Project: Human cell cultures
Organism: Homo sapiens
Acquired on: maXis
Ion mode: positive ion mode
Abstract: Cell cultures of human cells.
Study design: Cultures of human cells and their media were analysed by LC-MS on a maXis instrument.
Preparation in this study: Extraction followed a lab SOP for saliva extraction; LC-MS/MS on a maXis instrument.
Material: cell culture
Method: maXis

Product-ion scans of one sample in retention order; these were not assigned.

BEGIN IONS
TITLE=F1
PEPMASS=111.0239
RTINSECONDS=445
83.9997 722
97.0098 905
99.9453 371
100.0168 999
101.1008 220
END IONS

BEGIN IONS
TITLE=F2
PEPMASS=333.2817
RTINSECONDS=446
100.0598 354
105.0691 299
135.1208 252
137.1382 406
162.9499 209
165.1544 333
191.1884 367
209.1536 589
217.1987 286
219.1967 329
220.0606 282
223.0975 243
235.1727 235
263.2036 273
269.2336 303
276.9201 218
331.3036 602
333.2864 999
END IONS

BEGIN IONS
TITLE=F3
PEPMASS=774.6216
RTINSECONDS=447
97.0665 62
125.0023 78
184.0757 999
253.0680 65
264.2708 50
365.7146 42
377.2485 43
449.9977 44
455.7319 40
575.2268 49
636.0223 37
637.8606 35
685.1229 44
709.4716 49
722.5919 65
735.0475 43
772.4100 58
772.6276 55
END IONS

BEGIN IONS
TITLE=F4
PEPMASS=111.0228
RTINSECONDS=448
79.0018 345
84.9446 164
88.0065 514
97.0117 902
98.0016 213
98.0659 140
100.0131 999
107.0171 315
109.0197 570
END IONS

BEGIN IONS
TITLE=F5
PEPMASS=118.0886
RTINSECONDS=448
117.9638 180
118.0868 999
118.3912 50
118.5085 185
END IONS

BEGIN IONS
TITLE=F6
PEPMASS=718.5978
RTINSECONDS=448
184.0348 59
184.0744 999
185.0700 95
215.0549 68
250.8507 72
292.1094 62
308.0812 76
369.3488 66
371.3586 57
377.3284 71
380.2638 65
407.1865 78
479.2824 89
535.9399 67
540.4634 53
578.5297 53
587.4205 53
618.2186 82
END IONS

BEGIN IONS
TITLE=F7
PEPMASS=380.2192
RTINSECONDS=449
123.0389 88
170.9924 106
174.9875 101
185.0165 134
187.0118 92
199.0361 94
203.0231 144
217.0355 102
283.1275 135
284.1200 92
337.1708 115
339.1864 439
340.1833 125
341.1807 200
357.1944 999
358.1451 85
358.1865 115
359.1917 251
END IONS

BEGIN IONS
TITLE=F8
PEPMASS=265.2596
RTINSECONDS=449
81.0747 785
85.0994 581
97.1035 826
109.1036 999
135.1196 765
163.1521 540
191.1757 846
246.2301 571
247.2476 632
END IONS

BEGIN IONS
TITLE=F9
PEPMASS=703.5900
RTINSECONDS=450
138.1360 49
184.0740 999
185.0792 58
211.0536 59
264.2726 44
283.1636 80
286.8354 83
420.2821 74
432.7574 65
436.9733 62
437.2661 48
446.1083 54
610.0270 66
645.4695 55
673.2838 51
682.6237 42
699.1263 44
701.5552 185
END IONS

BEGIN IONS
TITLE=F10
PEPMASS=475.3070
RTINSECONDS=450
184.0778 153
195.0988 161
251.0196 184
251.0461 184
267.1323 195
307.1111 303
339.1654 173
343.1069 229
360.9178 136
363.1690 999
364.1867 167
365.1682 141
379.2754 144
411.0597 161
416.9672 167
419.2198 501
441.2341 161
453.9476 252
END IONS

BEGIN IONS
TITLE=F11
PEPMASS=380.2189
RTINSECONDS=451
112.0894 235
184.0728 172
185.0797 168
187.0008 152
189.0066 396
191.0082 206
199.0278 224
213.0437 270
217.0338 242
232.0735 186
241.0785 149
264.2653 195
337.1712 245
339.1780 330
340.1782 208
357.1982 999
358.2009 290
359.1868 150
END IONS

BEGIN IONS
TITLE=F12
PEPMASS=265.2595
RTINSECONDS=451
93.0705 999
122.0725 999
165.1563 608
169.0852 783
230.8877 577
END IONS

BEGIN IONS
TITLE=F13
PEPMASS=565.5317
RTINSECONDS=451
139.1123 271
163.1424 212
171.1412 201
178.0218 209
178.0942 193
184.0779 215
265.2557 226
269.0450 265
281.2897 209
282.2805 667
282.8979 223
283.2832 438
309.9343 212
310.3198 999
327.3401 195
413.2521 226
467.3631 232
525.2243 226
END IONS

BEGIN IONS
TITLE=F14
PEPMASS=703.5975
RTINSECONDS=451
98.9796 25
109.8665 29
139.0811 29
184.0727 999
184.1066 20
185.0789 40
282.0406 26
305.0061 29
404.0092 20
475.3098 24
478.3372 30
479.4705 27
568.6566 25
571.5837 22
599.8160 28
603.5470 27
627.5039 19
701.5699 149
END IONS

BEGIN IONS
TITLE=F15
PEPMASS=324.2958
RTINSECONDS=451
137.0611 312
139.1128 304
149.1286 308
151.1500 321
210.8863 436
215.8875 361
216.1629 255
219.0374 352
220.8616 233
238.1004 352
243.8797 999
251.9145 238
256.8881 352
259.8604 326
261.8959 334
280.9116 295
281.0998 242
284.9092 379
END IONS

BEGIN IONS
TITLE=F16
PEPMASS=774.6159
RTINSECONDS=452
125.0018 48
126.0030 44
184.0732 999
185.0782 80
186.9829 56
205.1912 66
243.2139 62
250.8546 50
282.2617 51
325.0539 47
385.3365 65
452.8813 57
494.4137 43
497.2028 44
584.1508 53
771.6517 54
772.5829 178
772.6395 40
END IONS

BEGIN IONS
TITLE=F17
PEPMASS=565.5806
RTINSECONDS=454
184.0604 319
195.0673 254
246.8729 187
281.3076 284
282.1751 284
282.2806 796
283.2815 609
299.3008 725
309.3245 599
310.3099 999
311.3105 274
415.7960 200
423.3340 287
455.0697 229
460.2145 197
528.2452 197
543.3084 248
563.4055 432
END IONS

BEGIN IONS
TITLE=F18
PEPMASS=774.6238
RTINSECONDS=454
124.9960 67
184.0768 999
185.0678 56
186.0807 53
234.1082 70
263.1285 86
282.0085 59
324.1852 58
343.0743 57
388.1606 62
427.2084 48
498.2287 73
504.3410 52
561.9885 61
668.1835 47
673.4543 53
771.6087 70
772.6107 197
END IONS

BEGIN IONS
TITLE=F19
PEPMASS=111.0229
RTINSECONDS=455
83.9961 324
91.0038 461
97.0105 510
98.9596 340
100.0113 926
100.9575 271
106.0132 490
106.1408 133
108.8747 81
109.0175 999
END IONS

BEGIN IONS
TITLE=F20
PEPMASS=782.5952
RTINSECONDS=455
86.1004 21
101.9286 17
125.0028 22
184.0747 999
184.1381 19
185.0729 18
232.9449 20
251.0954 21
334.8568 20
421.2316 19
442.2869 23
522.3622 33
530.1790 18
599.4973 19
638.5120 18
717.6945 24
727.4467 20
780.6230 25
END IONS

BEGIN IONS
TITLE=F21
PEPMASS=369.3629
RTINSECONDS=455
95.0892 849
119.0855 530
141.0056 879
145.0809 779
147.0965 859
150.1353 729
173.1402 969
175.1585 749
189.1649 550
211.0947 600
227.2456 679
237.1755 999
247.2343 859
259.2347 180
287.2352 460
296.8744 480
349.2056 550
367.2047 530
END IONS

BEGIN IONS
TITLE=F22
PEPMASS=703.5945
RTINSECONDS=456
95.0869 48
101.0654 35
184.0728 999
185.0632 49
328.0572 33
356.0702 44
369.3409 62
370.3650 57
371.0948 36
397.0569 39
415.1986 36
447.1148 40
456.3604 39
562.5024 31
572.3527 31
683.5233 34
698.7354 55
701.5662 224
END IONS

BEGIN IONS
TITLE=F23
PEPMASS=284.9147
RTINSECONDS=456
93.0841 651
95.0957 999
98.9611 628
121.1066 734
185.0105 598
189.1685 878
202.8587 492
215.8980 515
232.8669 492
238.8839 522
243.8884 901
251.9093 606
253.8907 583
263.8814 598
263.9250 803
265.2646 727
280.9056 538
284.9166 485
END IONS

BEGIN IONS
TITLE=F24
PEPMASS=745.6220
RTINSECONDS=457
147.1161 66
184.0681 999
185.0613 55
207.0875 74
213.1820 80
242.9398 74
243.2288 53
297.1247 68
320.2679 70
365.2181 70
370.3550 66
385.2463 91
385.7308 68
478.3040 55
603.5337 61
628.5277 61
742.5675 55
745.6151 213
END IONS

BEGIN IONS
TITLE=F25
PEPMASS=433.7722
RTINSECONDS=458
143.0048 506
159.0352 584
184.0741 999
188.0439 640
202.0014 464
205.0116 542
207.0644 514
211.0215 464
214.1078 514
349.0382 711
354.1804 506
361.1670 514
362.1649 542
363.1374 556
363.1902 464
391.9833 577
424.7887 676
429.1793 464
END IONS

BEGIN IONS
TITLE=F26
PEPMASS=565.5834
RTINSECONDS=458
107.0864 112
110.0959 97
128.0289 96
129.0493 134
131.0022 108
157.0876 93
185.1248 109
281.8212 112
282.2783 999
283.2955 116
294.1137 137
299.3023 214
309.3179 186
310.3106 560
312.3197 97
345.0737 109
388.8877 121
390.2816 165
END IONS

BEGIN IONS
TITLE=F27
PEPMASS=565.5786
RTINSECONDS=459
166.0917 59
242.9961 64
246.1617 60
266.9882 70
275.8003 54
281.2921 178
282.2797 999
287.1930 82
299.3048 229
300.3094 61
309.3287 352
310.3131 844
311.3051 112
323.0233 64
327.3309 261
383.3245 55
401.1184 59
562.2150 75
END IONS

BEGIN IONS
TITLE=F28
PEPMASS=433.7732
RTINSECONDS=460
132.0894 613
163.9829 999
170.9923 781
178.9865 621
182.9961 730
183.0523 638
184.0742 630
209.0504 823
225.0389 965
231.0554 688
240.9975 672
270.0663 646
279.0850 722
341.1645 638
345.6867 739
361.1528 663
372.2278 839
383.9964 638
END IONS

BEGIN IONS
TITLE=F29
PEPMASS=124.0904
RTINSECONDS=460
123.0949 224
124.0376 213
124.0874 999
124.1088 76
END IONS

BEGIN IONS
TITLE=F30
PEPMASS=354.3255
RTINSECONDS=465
99.0593 162
102.0364 162
117.0758 196
120.0496 180
156.9889 180
163.1271 227
181.0708 142
245.2348 201
264.2672 258
264.2893 183
279.1200 198
314.3128 165
331.3019 999
333.3086 175
337.3131 142
338.7748 250
352.3225 240
354.3243 518
END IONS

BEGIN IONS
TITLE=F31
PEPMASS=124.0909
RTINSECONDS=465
123.0838 110
124.0402 29
124.0890 999
END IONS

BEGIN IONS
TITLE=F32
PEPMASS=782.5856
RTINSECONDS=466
90.9156 14
101.0770 14
146.9878 19
161.1330 18
184.0743 999
185.0779 61
369.3383 16
479.3297 16
484.1483 12
510.8391 13
578.5208 16
599.5007 16
647.9984 12
683.4265 12
723.5006 12
724.4846 14
779.5660 18
781.0817 14
END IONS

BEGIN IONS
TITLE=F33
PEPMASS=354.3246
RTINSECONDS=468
95.0144 243
111.0610 279
117.0732 421
131.0896 232
141.1124 293
145.1000 240
160.0459 220
184.0751 505
225.0996 240
257.2247 232
265.2654 229
279.1961 209
301.2421 307
313.2881 368
331.3049 999
332.3031 553
333.3046 287
349.3169 215
END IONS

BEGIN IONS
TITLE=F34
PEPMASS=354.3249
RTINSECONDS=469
104.0718 191
113.0800 360
117.0711 196
147.0898 146
184.0740 689
209.2025 151
223.2197 206
239.0489 159
239.1255 272
253.0150 194
262.2635 174
264.2780 345
293.2695 254
313.2960 310
331.2506 199
331.2985 999
332.2187 196
343.2780 219
END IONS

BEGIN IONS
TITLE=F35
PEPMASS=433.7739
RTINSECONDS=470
135.9874 524
163.0181 971
180.9687 588
184.0783 638
189.0035 999
190.9985 829
208.9234 496
211.0298 673
224.0814 581
231.0594 475
241.0516 829
253.0820 581
254.0594 517
261.0987 588
263.0543 517
269.1113 425
362.1212 489
366.1873 545
END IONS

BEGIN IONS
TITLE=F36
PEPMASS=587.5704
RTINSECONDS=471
182.0542 697
227.1229 470
264.0678 588
264.2856 713
289.1550 495
290.9873 336
300.1411 445
311.1422 546
329.1488 310
339.1841 512
339.9210 445
365.1936 621
437.3042 546
450.7547 495
475.5653 999
504.3578 546
507.2937 353
533.7795 663
END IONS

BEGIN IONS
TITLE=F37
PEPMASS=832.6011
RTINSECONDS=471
85.0257 17
125.0040 30
184.0741 999
186.0769 30
230.2456 16
235.0730 19
290.2619 22
297.9026 19
550.3552 15
628.5324 15
638.1608 15
647.3965 20
649.5169 24
651.5150 19
680.8055 20
685.0159 19
728.1018 15
830.5386 18
END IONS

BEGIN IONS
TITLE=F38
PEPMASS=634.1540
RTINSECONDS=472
197.0426 133
222.0907 118
223.0625 129
225.0646 135
254.1425 126
290.0051 135
356.0744 124
358.0668 296
373.0943 126
375.1182 220
376.0950 177
407.7312 124
457.3739 126
488.1538 136
522.2412 120
548.8730 129
587.9045 145
634.1487 999
END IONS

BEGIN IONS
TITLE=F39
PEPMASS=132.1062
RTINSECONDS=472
86.0976 999
108.7569 221
END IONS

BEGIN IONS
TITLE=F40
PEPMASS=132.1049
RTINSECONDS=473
86.0853 188
86.0991 135
87.6042 63
99.5221 195
100.4187 118
100.5186 305
108.5203 542
120.8127 32
132.1019 999
END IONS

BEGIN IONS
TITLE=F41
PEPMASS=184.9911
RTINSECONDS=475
100.9540 162
114.9580 218
115.9612 999
116.9759 280
132.9665 259
140.9986 189
143.9610 168
148.9634 206
179.9822 245
END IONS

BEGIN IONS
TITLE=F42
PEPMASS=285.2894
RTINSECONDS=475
174.8669 599
187.9827 120
192.8707 411
229.0775 737
230.8557 485
238.8769 423
238.9792 542
240.8810 337
243.8781 405
244.8795 285
249.8504 388
252.9182 320
261.8900 999
263.8678 302
278.2235 108
279.9006 217
280.1418 205
END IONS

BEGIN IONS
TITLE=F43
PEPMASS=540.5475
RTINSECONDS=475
189.0181 617
199.1227 513
227.1329 617
256.2698 487
267.1224 455
273.9975 356
283.2633 319
284.2864 999
287.1217 450
309.2380 340
310.0997 419
311.2953 686
369.3382 351
386.1461 330
391.3242 455
425.3363 523
468.1299 460
538.2816 351
END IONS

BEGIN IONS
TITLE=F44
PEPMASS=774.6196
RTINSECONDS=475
98.9724 35
184.0712 999
185.0601 37
185.0828 56
303.8500 47
344.9675 36
444.0097 36
465.3494 41
483.9523 36
492.3318 42
504.3275 31
572.9116 37
630.6265 36
631.5704 46
693.9250 31
702.0592 31
771.5623 35
772.5837 72
END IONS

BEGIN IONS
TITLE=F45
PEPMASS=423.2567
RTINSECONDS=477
173.0082 548
177.0113 217
193.0201 213
201.0333 240
213.0399 208
215.0512 213
227.0549 303
237.1168 222
359.2058 699
361.2037 231
367.1979 227
377.2199 999
378.2263 224
379.2081 317
395.2298 402
396.2355 398
400.2281 555
402.2153 220
END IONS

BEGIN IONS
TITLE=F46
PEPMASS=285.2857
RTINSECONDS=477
89.0504 730
93.0699 704
97.0641 826
101.0644 999
103.0621 660
103.0776 698
118.9676 628
125.1001 929
145.1267 743
149.1223 621
178.1589 647
192.8795 583
238.8571 692
241.2206 711
243.8856 641
251.9037 756
263.8924 615
279.9058 768
END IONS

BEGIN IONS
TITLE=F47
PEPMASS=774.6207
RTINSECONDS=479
120.0668 29
184.0724 999
185.0751 61
186.0536 35
217.0176 28
228.1061 35
249.1137 37
279.1281 39
365.3189 34
367.3315 48
369.7283 26
372.0898 34
693.9749 63
770.6006 59
771.5546 47
771.6411 28
772.5701 62
772.6251 71
END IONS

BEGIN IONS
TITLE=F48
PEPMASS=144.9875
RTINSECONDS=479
85.0387 341
121.9683 999
122.9050 96
END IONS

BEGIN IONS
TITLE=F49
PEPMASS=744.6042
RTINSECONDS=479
121.1046 47
184.0726 999
257.2206 67
307.1438 64
369.3427 108
375.2054 59
384.3299 50
385.2600 45
418.9720 45
467.2491 56
478.3546 48
573.4094 49
601.4979 44
603.5208 54
615.9814 46
666.6155 69
700.4782 60
725.4783 46
END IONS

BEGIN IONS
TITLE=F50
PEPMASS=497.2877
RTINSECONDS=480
123.0404 999
184.0702 776
212.8706 266
229.0566 584
257.0805 702
281.1911 702
333.1256 616
365.2190 489
374.2235 372
376.7107 871
429.9403 404
451.1569 670
465.4064 659
482.8861 861
495.3552 361
END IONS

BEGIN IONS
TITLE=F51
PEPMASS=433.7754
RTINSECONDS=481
99.0808 842
156.9745 559
182.9903 567
184.0625 619
184.0794 999
195.9938 559
199.0288 798
207.0200 611
218.0406 507
229.0487 552
231.0347 552
243.0460 507
291.0961 626
295.1636 656
305.1036 537
367.0175 611
413.7989 522
431.2356 760
END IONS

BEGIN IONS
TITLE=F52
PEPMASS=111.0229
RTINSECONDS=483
88.9983 738
97.0069 548
98.0000 751
99.0008 888
99.8572 91
101.1244 209
106.0113 999
END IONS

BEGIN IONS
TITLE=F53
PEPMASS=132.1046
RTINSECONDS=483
86.0983 709
86.2461 43
110.1576 83
132.1065 999
END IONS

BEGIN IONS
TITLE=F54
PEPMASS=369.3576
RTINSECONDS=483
95.0918 244
133.0915 209
147.0621 192
149.1286 225
161.1323 270
163.1486 155
175.1488 157
179.0764 192
193.2042 174
194.1991 227
197.0688 124
201.1486 274
243.2074 150
260.2295 160
287.2676 157
341.1302 127
367.3443 244
369.3555 999
END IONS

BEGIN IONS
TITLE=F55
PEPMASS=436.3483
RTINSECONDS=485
95.0504 649
95.0918 576
107.0475 649
149.0262 940
163.0153 999
193.0063 613
195.0802 627
210.9512 605
222.9402 554
223.0356 948
247.1117 561
267.0963 766
271.1331 663
279.1571 569
284.0270 561
351.1751 685
366.1894 656
391.2899 693
END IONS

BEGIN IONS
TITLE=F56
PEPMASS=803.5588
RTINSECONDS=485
109.1056 57
123.0447 54
184.0748 999
265.9854 60
267.1554 65
280.2638 55
284.0061 121
292.0036 64
293.9775 63
309.0299 55
413.2677 188
414.2694 59
478.3428 67
625.5180 53
799.6396 69
800.6064 127
800.6590 66
801.6124 103
END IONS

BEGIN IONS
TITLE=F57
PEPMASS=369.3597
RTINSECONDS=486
97.1044 268
109.0992 385
112.0633 517
123.1214 326
135.1188 210
147.1183 361
161.1378 999
175.1480 239
187.1468 434
201.1692 555
209.1098 219
219.2137 336
229.1960 307
294.1813 482
299.2862 400
353.8636 512
END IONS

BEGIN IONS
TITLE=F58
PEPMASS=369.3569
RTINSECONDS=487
97.0994 119
135.1223 204
147.1165 195
161.1313 418
171.0151 168
209.1016 138
216.1852 163
219.2185 120
255.9698 175
267.1707 165
288.2818 126
307.0601 115
333.0087 126
344.8997 142
351.2841 117
363.2519 136
367.3373 166
369.3533 999
END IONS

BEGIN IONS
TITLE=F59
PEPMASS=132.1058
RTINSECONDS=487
86.0970 408
101.0119 157
111.0212 564
115.9687 197
118.9690 93
120.0270 93
126.9665 96
128.9626 161
132.1031 999
END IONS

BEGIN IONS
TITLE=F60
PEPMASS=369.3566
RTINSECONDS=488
109.1017 522
111.1223 561
135.1170 615
148.1152 522
149.1382 522
175.1556 438
182.1894 530
184.0703 584
201.1649 500
215.1812 722
225.0761 692
244.2132 530
257.2238 699
269.1742 446
339.1670 522
351.2402 492
367.1747 999
367.2129 776
END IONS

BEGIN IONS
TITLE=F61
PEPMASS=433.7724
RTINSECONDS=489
182.9986 336
184.0772 400
190.0272 331
200.0326 454
219.0392 454
220.0571 327
221.0599 381
235.1089 518
253.0553 331
264.0239 327
265.0909 445
281.1069 454
319.1154 395
336.1643 413
361.1617 999
363.1725 350
387.1595 500
425.1493 418
END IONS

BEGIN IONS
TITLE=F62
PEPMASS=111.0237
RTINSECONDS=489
88.0030 381
98.0079 378
99.5142 999
END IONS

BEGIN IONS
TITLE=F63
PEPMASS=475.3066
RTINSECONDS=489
125.0699 143
193.0238 129
251.0462 785
252.0554 391
306.9225 159
307.1079 999
308.1025 163
349.0747 143
363.1707 537
365.1815 108
376.9530 163
392.9601 258
410.7777 154
419.2312 279
420.2312 458
421.2203 228
473.2157 320
473.3863 134
END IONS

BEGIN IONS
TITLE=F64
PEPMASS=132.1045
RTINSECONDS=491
85.8999 102
86.0964 564
87.1039 114
88.9438 95
91.1277 25
109.0129 119
111.0234 114
112.0188 33
120.0310 110
132.1019 999
END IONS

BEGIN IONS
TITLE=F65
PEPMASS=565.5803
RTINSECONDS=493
155.1096 354
233.1751 339
262.0682 286
268.2827 431
269.1330 441
281.2963 344
282.2727 853
283.2914 470
284.2165 305
297.1566 291
305.2155 325
309.3191 281
310.3161 999
311.3118 320
327.3279 422
422.2251 310
541.0099 315
563.4113 349
END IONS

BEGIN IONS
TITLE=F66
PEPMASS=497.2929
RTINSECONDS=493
141.0919 902
154.0623 709
193.1394 924
208.9238 999
235.9052 602
239.0739 688
253.0589 688
294.0167 516
295.1457 698
326.8761 623
377.9005 655
379.2247 569
386.1226 741
441.2179 527
459.2093 763
487.1185 795
494.2111 731
495.4020 516
END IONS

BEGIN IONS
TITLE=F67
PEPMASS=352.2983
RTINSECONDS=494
97.1016 320
140.9607 183
160.0336 143
163.1451 175
184.0731 999
185.0111 197
185.0730 132
194.2046 102
256.2680 175
264.2677 293
283.8541 199
306.1180 197
309.1483 199
309.2114 145
313.3054 145
335.1065 65
344.2843 291
345.7996 129
END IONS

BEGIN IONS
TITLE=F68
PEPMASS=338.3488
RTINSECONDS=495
107.0855 238
109.0985 260
114.0899 232
125.1351 278
129.1608 440
163.0540 272
163.0693 245
179.1534 260
212.0526 263
212.1955 214
236.1364 275
253.1071 299
258.8678 223
282.2762 339
303.2968 272
316.6936 330
321.3185 999
322.3170 455
END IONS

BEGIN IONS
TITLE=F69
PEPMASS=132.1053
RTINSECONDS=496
86.0973 362
111.0224 362
111.1189 39
120.0289 266
132.1033 999
END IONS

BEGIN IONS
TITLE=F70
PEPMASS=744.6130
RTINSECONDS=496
101.0640 62
122.0330 40
184.0721 999
277.2204 58
357.1993 50
363.0243 56
369.3662 55
370.3643 63
467.0119 47
478.3316 46
507.3521 39
542.4952 46
560.2935 58
574.4677 45
682.4772 43
686.5624 40
703.8637 43
742.5502 63
END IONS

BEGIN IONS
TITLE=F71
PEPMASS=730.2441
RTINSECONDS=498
109.0756 39
184.0726 999
185.0784 34
187.1505 36
253.1897 34
270.9424 35
285.0015 33
305.2785 35
367.3225 48
369.3545 34
420.2779 28
591.5242 30
666.4896 32
667.4565 33
706.9714 39
727.5617 123
728.3586 38
728.5593 40
END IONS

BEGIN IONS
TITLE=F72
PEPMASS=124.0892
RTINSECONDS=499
107.0794 131
124.0857 999
END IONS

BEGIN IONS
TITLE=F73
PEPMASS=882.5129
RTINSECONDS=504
102.0903 173
184.0776 189
203.8996 354
225.0485 307
231.0600 187
246.8620 230
246.8823 162
247.2167 156
267.9913 159
305.9850 999
306.9029 159
427.1854 217
478.3242 283
632.7610 170
659.0070 228
696.2357 170
779.3470 236
880.5032 332
END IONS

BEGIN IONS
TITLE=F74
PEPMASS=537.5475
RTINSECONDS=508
105.0676 68
187.0088 60
228.0923 56
254.2509 99
262.9141 58
263.1642 96
274.1471 58
281.2970 171
282.2757 999
283.2818 137
284.2877 86
299.3001 297
364.1754 108
371.1208 72
405.7840 57
476.2945 95
535.3588 55
535.5362 69
END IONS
